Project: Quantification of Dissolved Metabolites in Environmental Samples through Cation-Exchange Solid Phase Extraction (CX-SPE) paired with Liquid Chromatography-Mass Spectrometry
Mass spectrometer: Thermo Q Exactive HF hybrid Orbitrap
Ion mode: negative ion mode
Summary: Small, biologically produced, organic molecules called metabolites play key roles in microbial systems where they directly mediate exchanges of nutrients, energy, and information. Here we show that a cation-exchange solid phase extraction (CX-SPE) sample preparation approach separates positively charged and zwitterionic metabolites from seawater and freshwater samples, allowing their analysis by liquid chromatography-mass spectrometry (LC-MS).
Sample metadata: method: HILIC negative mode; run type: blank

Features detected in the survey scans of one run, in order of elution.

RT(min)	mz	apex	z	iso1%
12.93	227.093	6.3e4	-	-
12.93	182.009	6.1e4	-	-
12.93	140.071	4.4e4	-	-
12.93	135.035	3.8e4	-	-
12.95	244.906	1.2e5	-	-
12.95	283.639	9.8e4	-	-
12.95	212.018	9.1e4	-	-
12.95	119.061	8.1e4	-	-
12.95	157.011	7.9e4	-	-
12.95	61.028	7.6e4	-	-
12.95	256.915	4.1e4	-	-
12.95	217.072	3.9e4	-	-
12.95	182.931	3.8e4	-	-
12.95	211.912	3.7e4	-	-
12.96	122.035	2.5e5	-	-
12.96	139.006	1.3e5	-	-
12.96	158.035	4.9e4	-	-
12.96	223.074	4.5e4	-	-
12.96	93.019	4.3e4	-	-
12.96	240.089	3.8e4	-	-
12.96	155.045	3.6e4	-	-
12.98	166.957	1.6e5	-	-
12.98	219.088	4.2e4	-	-
12.98	187.098	3.9e4	-	-
13.00	210.059	2.2e5	1	18
13.00	141.000	1.7e5	-	-
13.00	283.629	6.4e4	-	-
13.01	61.005	4.0e4	-	-
13.03	246.898	5.2e4	-	-
13.03	198.954	3.7e4	-	-
13.04	61.027	7.1e4	-	-
13.04	61.003	5.8e4	-	-
13.04	169.051	5.7e4	-	-
13.06	122.035	2.6e5	-	-
13.06	161.083	9.3e4	-	-
13.06	68.024	4.3e4	-	-
13.06	215.094	3.7e4	-	-
13.08	76.987	9.4e4	-	-
13.08	440.861	9.0e4	-	-
13.08	96.987	3.7e4	-	-
13.09	139.006	1.5e5	-	-
13.09	117.091	5.0e4	-	-
13.09	216.922	3.8e4	-	-
13.11	109.941	5.7e4	-	-
13.11	428.851	4.4e4	-	-
13.11	143.071	4.2e4	-	-
13.11	84.990	4.1e4	-	-
13.13	268.925	1.0e5	-	-
13.13	82.960	5.5e4	-	-
13.14	163.024	1.1e5	-	-
13.14	350.870	6.5e4	-	-
13.14	255.100	6.3e4	-	-
13.14	101.980	4.9e4	-	-
13.16	211.277	4.9e4	-	-
13.16	185.046	4.1e4	-	-
13.17	214.081	2.7e5	-	-
13.17	61.998	8.9e4	-	-
13.17	115.014	4.4e4	-	-
13.17	118.951	4.3e4	-	-
13.17	170.027	4.0e4	-	-
13.17	173.035	4.0e4	-	-
13.17	132.039	4.0e4	-	-
13.17	215.068	3.6e4	-	-
13.19	119.946	7.2e4	-	-
13.21	121.059	3.7e4	-	-
13.22	199.073	4.8e4	-	-
13.22	158.016	3.8e4	-	-
13.22	228.981	3.7e4	-	-
13.24	123.901	1.8e5	-	-
13.24	212.132	6.9e4	-	-
13.25	61.115	1.3e5	-	-
13.25	256.915	5.5e4	-	-
13.25	227.087	5.2e4	-	-
13.25	235.122	5.0e4	-	-
13.25	84.044	4.3e4	-	-
13.25	158.934	3.9e4	-	-
13.27	115.003	1.6e5	-	-
13.27	132.019	5.1e4	-	-
13.27	97.003	3.8e4	-	-
13.29	166.022	7.6e4	-	-
13.29	181.014	5.2e4	-	-
13.29	229.084	4.1e4	-	-
13.30	139.006	1.1e5	-	-
13.30	162.030	4.2e4	-	-
13.32	90.009	2.6e5	-	-
13.32	65.997	2.1e5	-	-
13.32	93.008	2.1e5	-	-
13.32	108.019	2.1e5	-	-
13.32	125.035	1.8e5	-	-
13.32	172.062	1.5e5	-	-
13.32	135.056	1.2e5	-	-
13.32	69.008	1.1e5	-	-
13.32	162.078	9.5e4	-	-
13.32	228.089	9.3e4	-	-
13.32	150.030	9.3e4	-	-
13.32	174.067	9.1e4	-	-
13.32	137.046	8.1e4	-	-
13.32	94.004	7.0e4	-	-
13.32	76.003	6.8e4	-	-
13.32	104.024	6.8e4	-	-
13.32	117.045	6.1e4	-	-
13.32	154.061	5.7e4	-	-
13.32	227.085	5.3e4	-	-
13.32	172.070	5.0e4	-	-
13.32	200.057	5.0e4	-	-
13.32	143.035	4.9e4	-	-
13.32	218.068	4.7e4	-	-
13.32	93.045	4.3e4	-	-
13.32	148.062	4.2e4	-	-
13.32	185.046	4.2e4	-	-
13.32	241.085	4.2e4	-	-
13.32	119.035	4.0e4	-	-
13.32	149.035	3.8e4	-	-
13.34	111.019	1.2e5	-	-
13.34	61.115	1.1e5	-	-
13.34	224.094	3.6e4	-	-
13.37	94.040	5.2e4	-	-
13.39	334.897	2.4e5	-	-
13.39	146.965	2.1e5	-	-
13.39	212.017	7.9e4	-	-
13.39	74.961	4.3e4	-	-
13.40	417.976	4.7e4	-	-
13.40	288.910	3.9e4	-	-
13.42	116.024	1.7e5	-	-
13.42	146.072	1.5e5	-	-
13.42	211.074	5.8e4	-	-
13.42	182.047	4.3e4	-	-
13.44	125.899	7.9e4	-	-
13.44	227.093	5.0e4	-	-
13.45	286.891	4.4e4	-	-
13.47	61.027	7.2e4	-	-
13.48	139.006	1.3e5	-	-
13.50	180.926	5.4e4	-	-
13.50	61.005	4.9e4	-	-
13.52	256.915	3.9e4	-	-
13.54	122.035	2.0e5	-	-
13.54	89.023	5.8e4	-	-
13.55	92.927	4.6e4	-	-
13.55	143.071	3.7e4	-	-
13.57	152.986	8.0e4	-	-
13.57	134.017	8.0e4	-	-
13.57	138.940	4.4e4	-	-
13.58	61.017	1.6e5	-	-
13.58	204.913	1.0e5	-	-
13.58	168.077	4.3e4	-	-
13.58	176.046	4.1e4	-	-
13.60	144.975	1.7e5	-	-
13.60	114.935	9.1e4	-	-
13.60	61.027	6.3e4	-	-
13.60	178.933	5.2e4	-	-
13.60	227.093	5.1e4	-	-
13.60	381.204	4.0e4	-	-
13.62	194.906	1.3e5	-	-
13.62	121.044	8.6e4	-	-
13.62	117.928	4.5e4	-	-
13.62	98.966	3.9e4	-	-
13.67	122.035	2.7e5	-	-
13.67	149.054	5.6e4	-	-
13.67	148.062	4.7e4	-	-
13.67	262.908	4.3e4	-	-
13.67	215.002	4.1e4	-	-
13.67	222.915	3.9e4	-	-
13.67	218.068	3.7e4	-	-
13.73	114.935	9.6e4	-	-
13.73	416.843	7.4e4	-	-
13.73	428.851	4.0e4	-	-
13.73	121.059	3.6e4	-	-
13.73	138.977	3.6e4	-	-
13.75	212.016	5.5e4	-	-
13.76	61.017	7.7e4	-	-
13.76	135.019	4.7e4	-	-
13.76	242.105	3.8e4	-	-
13.76	235.122	3.7e4	-	-
13.80	139.006	1.2e5	-	-
13.80	110.939	5.9e4	-	-
13.80	256.086	3.9e4	-	-
13.81	400.868	1.6e5	-	-
13.81	114.019	1.3e5	-	-
13.81	136.942	1.0e5	-	-
13.81	281.052	7.4e4	-	-
13.81	141.030	4.5e4	-	-
13.81	381.204	3.8e4	-	-
13.83	89.013	1.2e5	-	-
13.83	119.024	1.1e5	-	-
13.83	120.019	7.3e4	-	-
13.83	135.030	6.9e4	-	-
13.83	155.035	6.7e4	-	-
13.83	143.035	5.9e4	-	-
13.83	172.070	5.8e4	-	-
13.83	232.084	5.7e4	-	-
13.83	155.045	4.0e4	-	-
13.83	164.065	3.9e4	-	-
13.83	119.043	3.7e4	-	-
13.84	162.030	4.9e4	-	-
13.86	61.028	5.3e4	-	-
13.86	82.960	4.0e4	-	-
13.86	61.010	3.8e4	-	-
13.88	310.878	9.1e4	-	-
13.88	187.098	3.6e4	-	-
13.91	227.083	4.5e4	-	-
